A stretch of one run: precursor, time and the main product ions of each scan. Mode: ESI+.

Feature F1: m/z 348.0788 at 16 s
main peaks (25-100%): 221.0190 / 280.0914
other peaks (0-25%): 86.0996 / 96.9247 / 104.1039 / 134.0219 / 162.0508 / 184.0916 / 198.9731 / 346.1963

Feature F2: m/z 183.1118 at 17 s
main peaks (25-100%): 95.0602 / 96.0669 / 139.0861 / 140.0935 / 183.1119
other peaks (0-25%): 97.0748 / 109.0757 / 110.0850 / 111.0901 / 119.0477 / 141.1003 / 142.0717 / 142.1023 / 153.1023

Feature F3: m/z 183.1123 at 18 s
main peaks (25-100%): 95.0601 / 96.0676 / 139.0853 / 140.0931 / 183.1122
other peaks (0-25%): 97.0745 / 109.0739 / 110.0837 / 136.0750 / 141.0994 / 153.1002 / 154.1082 / 155.1190 / 165.1023

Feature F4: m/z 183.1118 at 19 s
main peaks (25-100%): 95.0602 / 96.0663 / 139.0856 / 140.0937 / 183.1116
other peaks (0-25%): 91.0549 / 97.0759 / 109.0721 / 111.0908 / 119.0509 / 141.0975 / 142.1044 / 153.1001 / 154.1057

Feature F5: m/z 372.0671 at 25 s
main peaks (25-100%): 196.0338
other peaks (0-25%): 104.9900 / 116.9924 / 135.0044 / 162.9942 / 176.0648 / 191.0382 / 191.0797 / 197.0357 / 218.0699 / 219.0791 / 221.0014 / 222.0078 / 372.0649

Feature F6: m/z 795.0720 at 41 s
main peaks (25-100%): 622.0300 / 644.0096
other peaks (0-25%): 172.0718 / 174.0523 / 319.9531 / 623.0327 / 624.0474 / 644.9991

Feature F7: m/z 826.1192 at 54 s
main peaks (25-100%): 188.0701 / 622.0293
other peaks (0-25%): 118.0664 / 146.0576 / 188.0403 / 189.0691 / 203.0572 / 205.0963 / 206.0999 / 477.9882 / 540.0118 / 623.0307 / 624.0310 / 644.0121

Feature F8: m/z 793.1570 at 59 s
main peaks (25-100%): 172.1328
other peaks (0-25%): 137.0950 / 154.1209 / 155.1271 / 173.1361

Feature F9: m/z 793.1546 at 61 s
main peaks (25-100%): 154.1221 / 172.1324
other peaks (0-25%): 137.0951 / 154.0931 / 155.1065 / 155.1273 / 173.1355 / 622.0199

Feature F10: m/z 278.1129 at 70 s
main peaks (25-100%): 172.0860 / 190.0965
other peaks (0-25%): 146.0690 / 148.0856 / 169.9160 / 171.0765 / 188.0848 / 191.0972 / 206.0934 / 207.0998 / 217.1089 / 234.1223 / 235.1221 / 278.1148

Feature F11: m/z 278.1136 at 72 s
main peaks (25-100%): 172.0856 / 190.0968
other peaks (0-25%): 107.0601 / 131.0566 / 147.0768 / 148.0851 / 188.0754 / 190.0515 / 191.0997 / 206.0918 / 207.1113 / 216.1129 / 234.1255 / 278.1139

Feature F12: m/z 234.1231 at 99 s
main peaks (25-100%): 172.0854 / 190.0975
other peaks (0-25%): 147.0856 / 148.0867 / 149.0892 / 162.0485 / 162.0668 / 171.0814 / 172.0437 / 173.0896 / 191.1004 / 234.1242

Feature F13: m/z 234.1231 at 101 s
main peaks (25-100%): 172.0861 / 190.0972
other peaks (0-25%): 131.0597 / 147.0790 / 148.0859 / 161.0900 / 162.0696 / 171.0783 / 172.0450 / 173.0886 / 191.0982 / 192.0985 / 216.1147 / 234.1258

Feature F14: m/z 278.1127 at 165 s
main peaks (25-100%): 216.0766 / 260.1035
other peaks (0-25%): 71.9451 / 91.0569 / 122.0723 / 124.0864 / 154.0796 / 156.0120 / 172.0835 / 185.0590 / 217.0771 / 218.0808 / 260.0358 / 261.1064

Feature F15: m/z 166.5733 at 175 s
main peaks (25-100%): 109.0440 / 128.0489 / 132.0236 / 134.0576 / 135.0489 / 136.0534 / 148.0552 / 155.0609 / 161.0274 / 163.0648
other peaks (0-25%): 116.0512 / 134.0375 / 149.0598 / 160.0421

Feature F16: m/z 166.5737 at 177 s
main peaks (25-100%): 128.0459 / 134.0608 / 135.0480 / 136.0553 / 148.0547 / 155.0617 / 163.0655
other peaks (0-25%): 107.0252 / 109.0446 / 117.0527 / 133.0358 / 149.0633 / 150.0639 / 161.0300

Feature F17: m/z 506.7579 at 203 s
main peaks (25-100%): 129.1011 / 226.1183 / 240.1330 / 244.1280
other peaks (0-25%): 84.0812 / 104.0502 / 120.0791 / 184.1073 / 185.0893 / 201.0854 / 209.0908 / 213.0878 / 215.1384 / 216.1317

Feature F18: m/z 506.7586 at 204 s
main peaks (25-100%): 129.1016 / 213.0888 / 240.1323
other peaks (0-25%): 84.0812 / 185.0933 / 198.1183 / 201.0845 / 209.0899 / 215.1388 / 216.1348 / 226.1202 / 244.1297 / 260.1995 / 344.1251

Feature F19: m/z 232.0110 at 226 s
main peaks (25-100%): 134.0465 / 149.0335 / 150.0417 / 199.0310 / 200.0387 / 232.0119
other peaks (0-25%): 121.0398 / 133.0386 / 135.0480 / 164.0047 / 165.0103 / 181.0065 / 184.0446 / 201.0428

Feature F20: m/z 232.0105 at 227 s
main peaks (25-100%): 134.0463 / 149.0339 / 150.0390 / 199.0307 / 200.0389
other peaks (0-25%): 121.0400 / 133.0394 / 135.0510 / 164.0043 / 165.0114 / 182.0140 / 184.0436 / 201.0401 / 232.0104

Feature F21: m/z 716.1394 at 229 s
main peaks (25-100%): 192.0609 / 222.0188 / 253.9911 / 333.0639 / 406.0632 / 407.0735
other peaks (0-25%): 207.0449 / 223.0214 / 312.0818 / 334.0651 / 368.0461 / 388.0497 / 389.0679 / 408.0461

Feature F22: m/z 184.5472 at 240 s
main peaks (25-100%): 137.0160 / 138.0542 / 165.0112 / 166.0186
other peaks (0-25%): 110.0602 / 122.0597 / 134.0466 / 136.0397 / 138.0206 / 139.0087 / 152.0689 / 154.0489 / 167.0225 / 168.0142

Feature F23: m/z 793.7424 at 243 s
main peaks (25-100%): 183.1474 / 211.1447 / 213.0864 / 284.1221 / 339.2021
other peaks (0-25%): 101.0703 / 185.0920 / 197.1270 / 203.0669 / 212.1447 / 214.0864 / 231.0612 / 443.1430 / 514.1698

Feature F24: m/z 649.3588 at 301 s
main peaks (25-100%): 234.1112
other peaks (0-25%): 110.0782 / 136.9066 / 192.1000 / 194.1211 / 199.1049 / 218.1127 / 235.1089 / 236.1182 / 343.1593 / 359.1932 / 469.3894 / 475.3393 / 506.2545

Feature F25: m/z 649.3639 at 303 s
main peaks (25-100%): 234.1113
other peaks (0-25%): 89.0619 / 120.0815 / 192.0998 / 216.0984 / 218.1136 / 234.0764 / 235.1149 / 236.1322 / 341.1850 / 343.1658 / 359.1988 / 381.1759 / 591.3697

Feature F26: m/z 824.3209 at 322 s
main peaks (25-100%): 120.0796 / 129.1010 / 207.1122 / 235.1073
other peaks (0-25%): 110.0725 / 130.0651 / 136.0739 / 159.0906 / 208.1162 / 227.0988 / 240.1329 / 244.1012 / 310.1760 / 698.3428

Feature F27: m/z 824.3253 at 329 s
main peaks (25-100%): 120.0787 / 159.0932 / 207.1129
other peaks (0-25%): 129.1009 / 130.0648 / 136.0733 / 141.0629 / 184.0710 / 199.1035 / 208.1147 / 233.1581 / 235.1065 / 364.1639 / 376.2509

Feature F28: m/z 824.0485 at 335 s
main peaks (25-100%): 120.0780 / 207.1122 / 235.1088
other peaks (0-25%): 110.0704 / 129.1021 / 133.0592 / 155.0836 / 159.0919 / 184.0671 / 208.1198 / 227.0668 / 244.0946 / 300.1588 / 316.1538

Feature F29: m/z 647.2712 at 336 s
main peaks (25-100%): 299.1381
other peaks (0-25%): 146.0599 / 190.0851 / 255.1114 / 271.1401 / 283.1444 / 300.1368 / 301.1174 / 301.1501 / 325.1171 / 327.1285 / 441.1660 / 443.1798 / 647.2684

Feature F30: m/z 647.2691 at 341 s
main peaks (25-100%): 469.2948
other peaks (0-25%): 84.0441 / 255.1052 / 299.1397 / 313.1615 / 314.1707 / 451.2859 / 452.2972 / 469.2398 / 470.2590 / 470.3014 / 471.2930 / 645.3280 / 647.2690

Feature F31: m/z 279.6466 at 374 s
main peaks (25-100%): 124.9964 / 184.0721 / 190.9622 / 216.9778
other peaks (0-25%): 104.1074 / 136.9299 / 154.9421 / 162.9452 / 172.9511 / 181.0247 / 185.0761 / 198.9686 / 228.9758 / 240.0955

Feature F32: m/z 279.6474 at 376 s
main peaks (25-100%): 124.9994 / 184.0731 / 190.9617 / 216.9776
other peaks (0-25%): 86.0968 / 104.1062 / 110.9752 / 136.9301 / 162.9457 / 166.0634 / 172.9502 / 180.9593 / 198.9673 / 240.0965

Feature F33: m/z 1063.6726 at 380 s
main peaks (25-100%): 184.0727 / 520.3389 / 521.3425 / 544.3391 / 545.3426 / 1063.6716
other peaks (0-25%): 104.1065 / 185.0760 / 502.3286 / 522.3446 / 526.3281 / 534.3547 / 542.3210 / 546.3452

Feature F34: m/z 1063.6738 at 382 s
main peaks (25-100%): 104.1067 / 184.0729 / 520.3403 / 521.3436 / 544.3398 / 545.3434
other peaks (0-25%): 483.2484 / 502.3301 / 522.3456 / 526.3307 / 542.3221 / 543.3263 / 546.3477 / 1063.6738

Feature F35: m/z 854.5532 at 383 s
main peaks (25-100%): 104.1068 / 483.2491 / 542.3223
other peaks (0-25%): 86.0957 / 105.1103 / 146.9819 / 184.0713 / 337.2704 / 483.1725 / 484.2535 / 485.2532 / 543.3248 / 544.3287

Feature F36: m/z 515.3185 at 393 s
main peaks (25-100%): 104.1071 / 313.2744 / 459.2503
other peaks (0-25%): 146.9815 / 184.0740 / 216.9801 / 240.1005 / 334.9639 / 449.1987 / 460.2528 / 467.2068 / 478.2635 / 478.3319 / 479.3325

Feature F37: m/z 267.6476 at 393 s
main peaks (25-100%): 104.1063 / 112.9901 / 136.9292 / 172.9531 / 184.0742 / 190.9638 / 216.9794
other peaks (0-25%): 124.9996 / 149.0127 / 154.9422 / 162.9488 / 192.9573 / 198.9690 / 228.9777

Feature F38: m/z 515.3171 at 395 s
main peaks (25-100%): 104.1069 / 313.2745 / 459.2510
other peaks (0-25%): 86.0966 / 146.9818 / 184.0747 / 198.9692 / 216.9794 / 240.1015 / 449.1996 / 460.2523 / 478.2638 / 478.3332 / 479.3385

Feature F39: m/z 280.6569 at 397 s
main peaks (25-100%): 125.0009 / 184.0754 / 190.9681 / 216.9820 / 240.1003
other peaks (0-25%): 86.0993 / 98.9886 / 104.1075 / 118.9218 / 154.9439 / 162.9477 / 165.0097 / 181.0265 / 198.9532

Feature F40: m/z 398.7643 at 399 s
main peaks (25-100%): 124.9994 / 337.2048 / 338.2121
other peaks (0-25%): 86.0978 / 109.1008 / 163.0190 / 184.0762 / 199.0773 / 313.2038 / 319.1885 / 331.2162 / 355.1726 / 355.2138 / 356.2195

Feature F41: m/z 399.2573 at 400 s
main peaks (25-100%): 163.0169 / 184.0741 / 337.2084
other peaks (0-25%): 98.9840 / 119.0887 / 125.0012 / 162.9506 / 313.2039 / 319.1941 / 320.2056 / 331.2219 / 338.2116 / 341.2061 / 355.2092

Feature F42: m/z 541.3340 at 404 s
main peaks (25-100%): 104.1074 / 485.2677
other peaks (0-25%): 146.9827 / 184.0740 / 216.9787 / 240.1037 / 339.2235 / 339.2905 / 340.2922 / 475.2164 / 486.2680 / 504.2792 / 504.3482 / 505.3497

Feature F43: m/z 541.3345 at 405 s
main peaks (25-100%): 104.1076 / 184.0753 / 339.2913 / 485.2685
other peaks (0-25%): 86.0961 / 105.1114 / 146.9830 / 216.9833 / 240.0995 / 339.2253 / 441.2430 / 475.2186 / 486.2731 / 504.3493

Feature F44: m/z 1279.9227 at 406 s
main peaks (25-100%): 184.0742 / 522.3589 / 758.5779
other peaks (0-25%): 104.1077 / 185.0779 / 485.2534 / 504.3481 / 520.3417 / 523.3633 / 544.3409 / 759.5786 / 760.5799 / 780.5770 / 1279.9354

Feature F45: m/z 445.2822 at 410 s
main peaks (25-100%): 149.0611 / 151.0758 / 167.0699 / 169.0494 / 195.0655 / 223.0606
other peaks (0-25%): 123.0804 / 141.0565 / 169.0846 / 193.0511 / 196.0703 / 197.0805 / 221.0434 / 241.0695

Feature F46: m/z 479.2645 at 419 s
main peaks (25-100%): 479.2643
other peaks (0-25%): 104.1082 / 181.0297 / 184.0758 / 211.0826 / 310.3139 / 337.2004 / 341.3072 / 405.1796 / 477.2918

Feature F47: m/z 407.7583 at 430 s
main peaks (25-100%): 184.0737
other peaks (0-25%): 124.9981 / 142.9887 / 153.0249 / 163.0181 / 174.9884 / 181.0285 / 189.0060 / 256.0193 / 262.2570 / 264.2712 / 333.1708 / 334.1694 / 336.1724

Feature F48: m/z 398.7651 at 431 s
main peaks (25-100%): 319.1955 / 337.2070
other peaks (0-25%): 87.0985 / 125.0008 / 163.0157 / 181.0295 / 184.0754 / 216.9796 / 262.2516 / 313.2082 / 320.1986 / 331.2187 / 338.2125 / 355.2174

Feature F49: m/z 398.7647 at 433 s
main peaks (25-100%): 184.0733 / 319.1952 / 337.2049
other peaks (0-25%): 86.0959 / 124.9998 / 163.0170 / 181.0276 / 216.9757 / 313.1998 / 320.1890 / 331.2100 / 338.2128 / 339.2208 / 355.2118

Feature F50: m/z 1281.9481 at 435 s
main peaks (25-100%): 184.0752 / 524.3720 / 758.5704
other peaks (0-25%): 104.1082 / 125.0018 / 185.0784 / 506.3632 / 525.3763 / 526.3795 / 538.3888 / 759.5745 / 760.5790 / 761.5829 / 1281.9391

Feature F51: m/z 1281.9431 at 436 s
main peaks (25-100%): 184.0741 / 524.3734 / 758.5746
other peaks (0-25%): 104.1075 / 185.0771 / 506.3650 / 525.3774 / 526.3796 / 538.3904 / 759.5784 / 760.5826 / 761.5970 / 1281.9392

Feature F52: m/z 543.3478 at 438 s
main peaks (25-100%): 104.1072 / 184.0745 / 341.3095 / 487.2811
other peaks (0-25%): 86.0962 / 109.1034 / 146.9818 / 185.0716 / 198.9672 / 216.9813 / 259.0273 / 337.1667 / 337.2033 / 526.3353

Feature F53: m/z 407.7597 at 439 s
main peaks (25-100%): 163.0164 / 184.0745
other peaks (0-25%): 86.0989 / 104.1043 / 125.0008 / 172.9991 / 181.0266 / 185.0767 / 189.0058 / 190.9998 / 211.0303 / 262.2534 / 264.2740 / 335.1699

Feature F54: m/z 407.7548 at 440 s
main peaks (25-100%): 124.9999 / 184.0745 / 264.2696
other peaks (0-25%): 104.1075 / 157.0180 / 163.0159 / 181.0236 / 185.0777 / 187.0026 / 189.0076 / 262.2572 / 265.2672 / 334.1689 / 335.1711

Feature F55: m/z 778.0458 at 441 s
main peaks (25-100%): 146.9827 / 184.0739 / 575.5089 / 597.4904 / 721.4839
other peaks (0-25%): 185.0784 / 263.2376 / 465.2424 / 478.3289 / 502.3368 / 503.3325 / 576.5121 / 598.4900 / 722.4816

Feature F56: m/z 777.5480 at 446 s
main peaks (25-100%): 146.9822 / 184.0737 / 575.5046 / 597.4882 / 721.4843
other peaks (0-25%): 164.9971 / 185.0773 / 465.2385 / 478.3314 / 479.3347 / 502.3340 / 576.5089 / 598.4932 / 722.4824

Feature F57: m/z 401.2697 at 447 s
main peaks (25-100%): 184.0740 / 337.2072
other peaks (0-25%): 125.0004 / 163.0158 / 264.2734 / 295.1959 / 319.1959 / 320.2057 / 331.2151 / 338.2087 / 339.2184 / 341.1958 / 355.2161 / 399.3161

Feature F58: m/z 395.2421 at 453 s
main peaks (25-100%): 184.0748 / 395.2429
other peaks (0-25%): 125.0013 / 262.2528 / 265.2613 / 267.1684 / 285.1458 / 285.1766 / 303.1554 / 303.1859 / 311.3008 / 335.1209 / 339.1831 / 393.2225

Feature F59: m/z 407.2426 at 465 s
main peaks (25-100%): 184.0737 / 407.2420
other peaks (0-25%): 86.0970 / 124.9995 / 146.9969 / 163.0162 / 168.9958 / 181.0568 / 189.0067 / 262.2550 / 264.2680 / 334.1690 / 351.1769 / 352.1573

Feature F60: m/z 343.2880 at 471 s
main peaks (25-100%): 184.0737 / 264.2681
other peaks (0-25%): 86.0934 / 104.1058 / 124.9947 / 172.0646 / 185.0801 / 250.9093 / 256.2619 / 265.2713

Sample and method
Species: Homo sapiens
MS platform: maXis
Study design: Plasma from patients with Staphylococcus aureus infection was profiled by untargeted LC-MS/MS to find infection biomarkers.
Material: plasma
Title: S aureus infection biomarkers
